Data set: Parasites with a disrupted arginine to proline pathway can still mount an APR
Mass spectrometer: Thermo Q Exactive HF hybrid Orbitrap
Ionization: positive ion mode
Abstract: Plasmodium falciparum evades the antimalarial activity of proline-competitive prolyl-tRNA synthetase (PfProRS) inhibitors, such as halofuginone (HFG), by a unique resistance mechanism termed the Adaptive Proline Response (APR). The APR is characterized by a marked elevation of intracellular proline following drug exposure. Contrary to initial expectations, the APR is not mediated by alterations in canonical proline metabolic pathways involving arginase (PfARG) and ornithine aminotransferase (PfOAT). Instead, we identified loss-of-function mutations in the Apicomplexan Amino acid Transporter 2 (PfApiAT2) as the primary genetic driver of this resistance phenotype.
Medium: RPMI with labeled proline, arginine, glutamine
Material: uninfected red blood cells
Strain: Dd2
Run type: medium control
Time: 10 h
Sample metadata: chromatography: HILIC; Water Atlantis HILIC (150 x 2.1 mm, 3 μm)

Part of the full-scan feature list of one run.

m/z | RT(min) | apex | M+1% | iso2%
196.170 | 2.34 | 3.0e6 | - | -
100.076 | 2.34 | 2.8e6 | - | -
462.349 | 2.38 | 4.6e5 | - | -
250.987 | 2.38 | 3.3e6 | - | -
163.133 | 2.40 | 7.3e5 | - | -
100.076 | 2.42 | 2.7e6 | - | -
460.269 | 2.42 | 5.0e5 | - | -
100.076 | 2.42 | 3.1e6 | - | -
196.170 | 2.45 | 3.2e6 | - | -
163.133 | 2.45 | 7.0e5 | - | -
196.170 | 2.46 | 3.2e6 | - | -
195.088 | 2.49 | 3.1e6 | 9 | -
153.077 | 2.49 | 9.3e5 | 6 | -
217.107 | 2.50 | 4.7e5 | 13 | -
172.169 | 2.51 | 5.1e5 | - | -
199.180 | 2.51 | 4.7e5 | 13 | -
214.180 | 2.52 | 2.2e6 | 13 | -
300.289 | 2.52 | 1.7e6 | 17 | -
328.320 | 2.52 | 1.6e6 | 21 | -
333.144 | 2.52 | 1.1e6 | 19 | -
212.092 | 2.52 | 8.8e5 | 12 | -
681.649 | 2.52 | 8.6e5 | 49 | 11
255.112 | 2.52 | 7.7e5 | 16 | -
326.305 | 2.52 | 5.0e5 | 24 | -
256.096 | 2.52 | 4.6e5 | 22 | -
193.159 | 2.52 | 4.1e5 | 16 | -
100.076 | 2.52 | 3.2e6 | - | -
226.180 | 2.52 | 3.0e6 | 15 | 2
244.190 | 2.52 | 3.0e6 | 15 | -
301.118 | 2.52 | 2.0e6 | 16 | -
200.164 | 2.52 | 5.8e5 | - | -
211.133 | 2.52 | 4.2e5 | 12 | -
125.091 | 2.53 | 1.7e6 | - | -
224.185 | 2.53 | 1.1e6 | 9 | -
102.128 | 2.53 | 2.2e6 | 8 | -
201.232 | 2.53 | 1.4e6 | 13 | -
199.189 | 2.53 | 1.2e6 | - | -
128.143 | 2.53 | 4.5e5 | - | -
279.093 | 2.54 | 1.3e6 | 21 | -
212.164 | 2.54 | 5.2e5 | 14 | -
100.076 | 2.54 | 3.1e6 | - | -
196.170 | 2.59 | 3.2e6 | - | -
100.076 | 2.59 | 3.2e6 | - | -
102.091 | 2.59 | 7.3e5 | 8 | -
216.085 | 2.61 | 6.4e5 | - | -
100.076 | 2.61 | 3.0e6 | - | -
172.133 | 2.64 | 1.0e6 | - | -
100.076 | 2.65 | 3.1e6 | - | -
171.149 | 2.65 | 2.6e6 | 10 | -
100.076 | 2.66 | 3.0e6 | - | -
125.091 | 2.67 | 1.7e6 | - | -
250.987 | 2.68 | 2.5e6 | - | -
118.065 | 2.68 | 4.4e5 | - | -
153.077 | 2.70 | 6.1e5 | - | -
170.117 | 2.70 | 5.0e5 | - | -
186.222 | 2.72 | 3.1e6 | - | -
196.170 | 2.74 | 3.1e6 | - | -
179.128 | 2.74 | 1.1e6 | - | -
216.196 | 2.74 | 4.2e5 | - | -
100.076 | 2.74 | 3.2e6 | - | -
199.189 | 2.75 | 4.9e5 | - | -
118.065 | 2.75 | 4.9e5 | - | -
250.987 | 2.77 | 2.2e6 | - | -
251.185 | 2.77 | 1.0e6 | - | -
170.117 | 2.77 | 5.1e5 | - | -
100.076 | 2.78 | 3.1e6 | 6 | -
153.077 | 2.78 | 5.7e5 | - | -
617.179 | 2.79 | 3.9e6 | 21 | -
250.987 | 2.79 | 2.3e6 | - | -
672.179 | 2.79 | 7.4e5 | - | -
651.145 | 2.79 | 6.1e5 | - | -
153.077 | 2.79 | 5.8e5 | - | -
179.128 | 2.80 | 2.0e6 | - | -
697.210 | 2.80 | 9.6e5 | 40 | 31
74.096 | 2.80 | 8.4e5 | - | -
614.180 | 2.80 | 6.5e5 | 39 | -
667.184 | 2.80 | 4.1e5 | - | -
652.152 | 2.81 | 1.4e6 | 37 | 29
158.027 | 2.81 | 1.1e6 | - | -
216.085 | 2.81 | 6.0e5 | - | -
102.128 | 2.81 | 1.4e6 | - | -
193.143 | 2.83 | 6.1e5 | - | -
153.077 | 2.83 | 5.4e5 | - | -
74.096 | 2.84 | 8.1e5 | - | -
199.189 | 2.84 | 4.8e5 | - | -
117.091 | 2.84 | 4.1e5 | - | -
179.128 | 2.86 | 2.2e6 | 10 | -
199.060 | 2.86 | 8.6e5 | - | -
201.233 | 2.86 | 5.6e5 | - | -
153.077 | 2.86 | 5.3e5 | - | -
74.096 | 2.87 | 8.1e5 | - | -
118.065 | 2.88 | 4.6e5 | - | -
100.076 | 2.89 | 3.1e6 | - | -
193.143 | 2.90 | 7.6e5 | 11 | -
319.128 | 2.90 | 5.3e5 | 17 | -
100.076 | 2.90 | 3.1e6 | - | -
179.128 | 2.90 | 2.0e6 | - | -
195.088 | 2.90 | 1.7e6 | - | -
102.128 | 2.90 | 1.3e6 | - | -
74.096 | 2.90 | 7.7e5 | - | -
309.227 | 2.90 | 6.6e5 | - | -
338.050 | 2.90 | 5.6e5 | - | -
153.077 | 2.90 | 5.5e5 | - | -
340.047 | 2.90 | 4.5e5 | - | -
117.091 | 2.90 | 4.1e5 | - | -
118.065 | 2.91 | 4.5e5 | - | -
74.096 | 2.91 | 6.8e5 | - | -
100.076 | 2.92 | 3.2e6 | - | -
193.143 | 2.92 | 7.0e5 | - | -
357.059 | 2.92 | 5.3e5 | - | -
74.096 | 2.93 | 7.4e5 | - | -
216.085 | 2.94 | 5.8e5 | - | -
193.144 | 2.94 | 6.6e5 | - | -
250.987 | 2.96 | 3.2e6 | - | -
100.076 | 2.96 | 3.1e6 | - | -
118.065 | 2.96 | 4.9e5 | - | -
165.112 | 2.98 | 1.1e6 | - | -
142.123 | 2.98 | 4.5e5 | 11 | -
196.170 | 2.98 | 3.0e6 | - | -
74.060 | 2.98 | 5.1e5 | - | -
195.088 | 2.99 | 1.8e6 | - | -
153.077 | 2.99 | 5.6e5 | - | -
201.233 | 3.02 | 5.3e5 | - | -
102.128 | 3.03 | 1.2e6 | - | -
196.170 | 3.04 | 3.1e6 | - | -
153.077 | 3.04 | 6.2e5 | - | -
250.988 | 3.04 | 3.5e6 | - | -
100.076 | 3.04 | 3.1e6 | - | -
74.060 | 3.04 | 6.0e5 | - | -
100.076 | 3.06 | 3.0e6 | - | -
74.096 | 3.06 | 7.4e5 | - | -
165.112 | 3.07 | 2.1e6 | - | -
74.060 | 3.07 | 5.9e5 | - | -
118.065 | 3.07 | 4.4e5 | - | -
195.088 | 3.09 | 1.9e6 | - | -
630.191 | 3.09 | 7.4e5 | 43 | 10
153.077 | 3.09 | 6.4e5 | - | -
683.194 | 3.09 | 4.8e5 | - | -
158.027 | 3.09 | 7.9e5 | - | -
198.185 | 3.11 | 3.7e6 | - | -
250.988 | 3.11 | 2.8e6 | - | -
220.118 | 3.12 | 2.8e6 | - | -
165.112 | 3.12 | 2.1e6 | - | -
102.128 | 3.12 | 1.1e6 | - | -
153.077 | 3.12 | 5.6e5 | - | -
118.065 | 3.12 | 4.4e5 | - | -
196.170 | 3.12 | 2.8e6 | - | -
74.096 | 3.12 | 7.3e5 | - | -
347.123 | 3.12 | 5.7e5 | 17 | -
74.060 | 3.12 | 4.8e5 | - | -
187.225 | 3.14 | 5.7e5 | - | -
100.076 | 3.14 | 2.9e6 | - | -
74.352 | 3.15 | 4.8e5 | - | -
118.065 | 3.15 | 4.6e5 | - | -
199.189 | 3.15 | 4.6e5 | 7 | -
74.096 | 3.16 | 5.2e5 | - | -
102.128 | 3.16 | 1.0e6 | - | -
674.133 | 3.16 | 6.4e5 | 42 | 45
196.170 | 3.17 | 3.0e6 | - | -
697.210 | 3.17 | 1.7e6 | 40 | 30
74.096 | 3.17 | 6.0e5 | - | -
74.352 | 3.19 | 1.1e6 | - | -
158.027 | 3.19 | 1.0e6 | - | -
198.185 | 3.20 | 3.8e6 | 1 | -
196.170 | 3.20 | 2.9e6 | - | -
198.185 | 3.23 | 3.4e6 | - | -
74.352 | 3.23 | 9.9e5 | - | -
97.040 | 3.23 | 4.6e5 | - | -
196.170 | 3.24 | 2.5e6 | - | -
74.352 | 3.25 | 1.2e6 | - | -
158.027 | 3.25 | 1.0e6 | - | -
667.184 | 3.27 | 2.9e6 | - | -
100.076 | 3.27 | 2.7e6 | - | -
74.352 | 3.27 | 1.4e6 | - | -
657.203 | 3.27 | 6.4e5 | 47 | -
154.042 | 3.27 | 5.8e5 | - | -
74.463 | 3.27 | 4.9e5 | - | -
154.044 | 3.27 | 4.4e5 | 10 | -
74.574 | 3.27 | 4.2e5 | - | -
195.088 | 3.27 | 1.0e6 | - | -
118.065 | 3.29 | 4.7e5 | - | -
649.150 | 3.30 | 4.1e5 | - | -
655.152 | 3.30 | 1.1e6 | - | -
668.187 | 3.30 | 1.0e6 | - | -
650.157 | 3.30 | 6.4e5 | - | -
616.146 | 3.30 | 5.3e5 | - | -
97.040 | 3.30 | 4.8e5 | - | -
198.185 | 3.30 | 3.6e6 | - | -
74.464 | 3.30 | 4.0e5 | - | -
100.076 | 3.31 | 2.8e6 | - | -
198.185 | 3.33 | 3.5e6 | - | -
196.170 | 3.33 | 2.5e6 | - | -
186.222 | 3.35 | 2.5e6 | - | -
158.027 | 3.35 | 9.9e5 | - | -
141.000 | 3.36 | 4.1e5 | - | -
100.076 | 3.37 | 2.9e6 | 6 | -
196.170 | 3.37 | 2.8e6 | - | -
125.090 | 3.37 | 1.5e6 | - | -
97.040 | 3.37 | 6.0e5 | - | -
653.142 | 3.37 | 1.5e6 | - | -
74.096 | 3.37 | 4.2e5 | - | -
673.183 | 3.38 | 1.1e6 | 17 | -
632.170 | 3.38 | 5.6e5 | - | -
668.146 | 3.38 | 5.1e5 | - | -
195.088 | 3.39 | 1.2e6 | - | -
199.189 | 3.39 | 5.1e5 | - | -
102.128 | 3.40 | 5.6e5 | - | -
198.185 | 3.40 | 3.5e6 | - | -
74.352 | 3.41 | 1.3e6 | - | -
667.140 | 3.41 | 7.5e5 | - | -
666.132 | 3.41 | 7.3e5 | - | -
102.128 | 3.41 | 6.7e5 | - | -
74.463 | 3.41 | 5.1e5 | - | -
616.152 | 3.41 | 4.5e5 | - | -
74.574 | 3.41 | 4.0e5 | - | -
158.027 | 3.42 | 1.0e6 | - | -
118.065 | 3.43 | 4.7e5 | - | -
100.076 | 3.44 | 2.7e6 | - | -
198.185 | 3.44 | 3.4e6 | - | -
216.085 | 3.44 | 6.1e5 | - | -
186.222 | 3.44 | 3.7e6 | - | -
125.091 | 3.45 | 1.4e6 | - | -
198.185 | 3.45 | 3.7e6 | - | -
102.128 | 3.47 | 7.4e5 | - | -
74.096 | 3.47 | 4.2e5 | - | -
125.090 | 3.48 | 1.4e6 | - | -
74.352 | 3.49 | 9.7e5 | - | -
158.027 | 3.49 | 1.0e6 | - | -
216.085 | 3.49 | 7.1e5 | - | -
114.091 | 3.50 | 3.4e6 | - | -
74.352 | 3.50 | 6.2e5 | - | -
74.096 | 3.50 | 4.7e5 | - | -
198.185 | 3.52 | 3.7e6 | 1 | 1
196.170 | 3.52 | 2.7e6 | - | -
102.128 | 3.52 | 7.6e5 | - | -
674.133 | 3.52 | 6.1e5 | 43 | 29
153.077 | 3.52 | 4.9e5 | - | -
100.076 | 3.54 | 3.0e6 | - | -
195.088 | 3.54 | 1.6e6 | - | -
187.225 | 3.55 | 6.7e5 | - | -
196.170 | 3.56 | 2.9e6 | - | -
195.088 | 3.57 | 1.5e6 | - | -
158.027 | 3.57 | 8.4e5 | - | -
153.077 | 3.57 | 5.1e5 | - | -
74.096 | 3.58 | 5.3e5 | - | -
199.189 | 3.58 | 5.3e5 | - | -
153.077 | 3.60 | 5.3e5 | - | -
195.088 | 3.61 | 1.5e6 | - | -
74.096 | 3.61 | 5.5e5 | - | -
158.027 | 3.62 | 9.6e5 | - | -
250.987 | 3.62 | 9.0e5 | - | -
195.088 | 3.63 | 1.6e6 | - | -
250.988 | 3.66 | 9.8e5 | - | -
187.225 | 3.66 | 8.6e5 | - | -
100.076 | 3.66 | 3.1e6 | - | -
227.175 | 3.66 | 1.1e6 | 14 | -
153.077 | 3.66 | 5.2e5 | - | -
198.185 | 3.67 | 3.7e6 | - | -
250.987 | 3.67 | 1.2e6 | - | -
195.088 | 3.69 | 1.5e6 | 10 | -
227.175 | 3.69 | 8.1e5 | - | -
74.096 | 3.70 | 4.5e5 | - | -
196.170 | 3.70 | 2.9e6 | - | -
198.185 | 3.71 | 3.8e6 | 1 | 1
158.027 | 3.72 | 1.1e6 | - | -
118.065 | 3.72 | 6.0e5 | - | -
153.077 | 3.73 | 4.1e5 | - | -
100.076 | 3.74 | 2.9e6 | - | -
195.088 | 3.74 | 1.3e6 | - | -
158.027 | 3.74 | 1.0e6 | - | -
74.096 | 3.74 | 4.7e5 | - | -
198.185 | 3.76 | 3.8e6 | - | -
211.071 | 3.76 | 6.2e5 | - | -
187.225 | 3.77 | 1.2e6 | - | -
102.128 | 3.77 | 7.8e5 | - | -
196.170 | 3.78 | 2.9e6 | 1 | -
74.096 | 3.78 | 4.7e5 | - | -
153.077 | 3.78 | 4.9e5 | - | -
100.076 | 3.78 | 3.0e6 | - | -
102.128 | 3.80 | 7.4e5 | - | -
74.096 | 3.80 | 5.5e5 | 7 | -
198.185 | 3.81 | 3.7e6 | - | -
123.056 | 3.82 | 1.5e6 | - | -
195.088 | 3.82 | 1.5e6 | - | -
74.096 | 3.82 | 4.4e5 | - | -
158.027 | 3.85 | 9.7e5 | - | -
211.071 | 3.86 | 7.2e5 | - | -
153.077 | 3.86 | 4.9e5 | - | -
211.071 | 3.87 | 7.1e5 | - | -
118.065 | 3.87 | 4.8e5 | - | -
100.076 | 3.88 | 2.8e6 | - | -
115.095 | 3.88 | 6.1e5 | - | -
102.128 | 3.89 | 6.7e5 | - | -
125.090 | 3.91 | 1.6e6 | - | -
141.000 | 3.92 | 4.0e5 | - | -
158.027 | 3.92 | 1.1e6 | - | -
196.170 | 3.93 | 2.7e6 | - | -
151.096 | 3.93 | 4.3e5 | - | -
100.076 | 3.93 | 2.9e6 | - | -
250.987 | 3.94 | 1.8e6 | - | -
195.088 | 3.94 | 1.6e6 | - | -
170.081 | 3.94 | 1.4e6 | - | -
187.225 | 3.94 | 1.4e6 | - | -
632.170 | 3.94 | 9.4e5 | 39 | -
314.087 | 3.94 | 8.9e5 | 6 | -
685.173 | 3.94 | 6.3e5 | 44 | 32
313.091 | 3.94 | 4.5e5 | 4 | 11
100.076 | 3.94 | 3.0e6 | - | -
74.096 | 3.94 | 4.4e5 | - | -
100.076 | 3.96 | 3.0e6 | - | -
118.065 | 3.96 | 4.5e5 | - | -
196.170 | 3.97 | 2.7e6 | - | -
195.088 | 3.97 | 1.5e6 | - | -
170.081 | 3.97 | 1.3e6 | - | -
265.003 | 3.97 | 7.4e5 | - | -
102.128 | 3.97 | 5.4e5 | - | -
250.987 | 3.97 | 1.7e6 | - | -
187.225 | 3.99 | 1.4e6 | - | -
74.096 | 3.99 | 4.0e5 | - | -
198.185 | 4.00 | 3.6e6 | - | -
195.088 | 4.00 | 1.4e6 | - | -
692.227 | 4.00 | 1.1e6 | 43 | 11
745.231 | 4.00 | 7.9e5 | 42 | 32
74.096 | 4.02 | 4.0e5 | 5 | -
250.987 | 4.02 | 1.7e6 | - | -
100.076 | 4.03 | 2.8e6 | - | -
151.096 | 4.04 | 1.8e6 | - | -
170.081 | 4.04 | 9.0e5 | - | -
100.076 | 4.04 | 2.8e6 | - | -
118.065 | 4.04 | 4.7e5 | - | -
216.085 | 4.04 | 7.0e5 | - | -
196.170 | 4.05 | 2.8e6 | - | -
100.076 | 4.05 | 2.7e6 | - | -
195.088 | 4.05 | 1.3e6 | - | -
118.065 | 4.07 | 4.9e5 | - | -
198.185 | 4.07 | 3.9e6 | - | -
100.076 | 4.07 | 2.9e6 | - | -
151.096 | 4.07 | 2.0e6 | 7 | -
102.128 | 4.07 | 5.3e5 | - | -
250.988 | 4.11 | 1.6e6 | - | -
100.076 | 4.11 | 2.8e6 | - | -
198.185 | 4.13 | 3.6e6 | - | -
118.065 | 4.13 | 4.6e5 | - | -
100.076 | 4.14 | 2.8e6 | - | -
348.107 | 4.14 | 4.0e5 | - | -
347.123 | 4.14 | 1.3e6 | - | -
195.088 | 4.14 | 1.2e6 | - | -
196.170 | 4.14 | 2.7e6 | - | -
250.987 | 4.14 | 1.5e6 | - | -
177.043 | 4.14 | 4.6e5 | - | -
250.988 | 4.17 | 1.6e6 | - | -
279.093 | 4.17 | 1.3e6 | - | -
121.040 | 4.17 | 5.3e5 | - | -
177.043 | 4.17 | 4.8e5 | - | -
196.170 | 4.18 | 2.5e6 | - | -
187.225 | 4.18 | 2.0e6 | - | -
250.988 | 4.19 | 1.5e6 | - | -
130.159 | 4.19 | 4.0e5 | - | -
100.076 | 4.20 | 2.6e6 | - | -
118.065 | 4.21 | 5.0e5 | - | -
664.197 | 4.21 | 4.8e5 | 39 | -
187.225 | 4.22 | 2.3e6 | - | -
195.088 | 4.23 | 9.5e5 | - | -
114.092 | 4.23 | 1.2e6 | - | -
100.076 | 4.24 | 2.7e6 | - | -
118.065 | 4.24 | 5.2e5 | - | -
158.027 | 4.24 | 1.1e6 | - | -
100.076 | 4.25 | 2.7e6 | - | -
198.185 | 4.25 | 3.5e6 | - | -
196.170 | 4.25 | 2.6e6 | - | -
139.050 | 4.25 | 2.2e6 | 7 | -
618.155 | 4.25 | 1.5e6 | - | -
250.988 | 4.25 | 1.4e6 | - | -
121.040 | 4.25 | 1.3e6 | - | -
130.159 | 4.25 | 5.6e5 | - | -
177.043 | 4.25 | 5.6e5 | - | -
195.088 | 4.26 | 1.0e6 | - | -
671.159 | 4.26 | 7.1e5 | 35 | -
114.092 | 4.27 | 1.1e6 | - | -
187.225 | 4.27 | 2.6e6 | - | -
619.158 | 4.28 | 5.5e5 | - | -
195.123 | 4.28 | 5.4e5 | - | -
141.000 | 4.28 | 4.6e5 | - | -
198.185 | 4.28 | 3.6e6 | - | -
654.132 | 4.28 | 1.1e6 | 34 | 29
177.043 | 4.28 | 5.0e5 | - | -
118.065 | 4.28 | 5.0e5 | - | -
250.988 | 4.29 | 1.3e6 | - | -
121.040 | 4.29 | 1.3e6 | 7 | -
664.161 | 4.29 | 5.2e5 | 39 | -
100.076 | 4.30 | 2.4e6 | - | -
198.185 | 4.32 | 3.6e6 | - | -
74.096 | 4.32 | 4.0e5 | - | -
195.088 | 4.32 | 8.4e5 | - | -
100.076 | 4.32 | 2.4e6 | - | -
130.159 | 4.33 | 8.2e5 | - | -
141.000 | 4.35 | 4.6e5 | - | -
74.096 | 4.35 | 5.2e5 | - | -
102.128 | 4.35 | 4.3e5 | - | -
198.185 | 4.36 | 3.5e6 | - | -
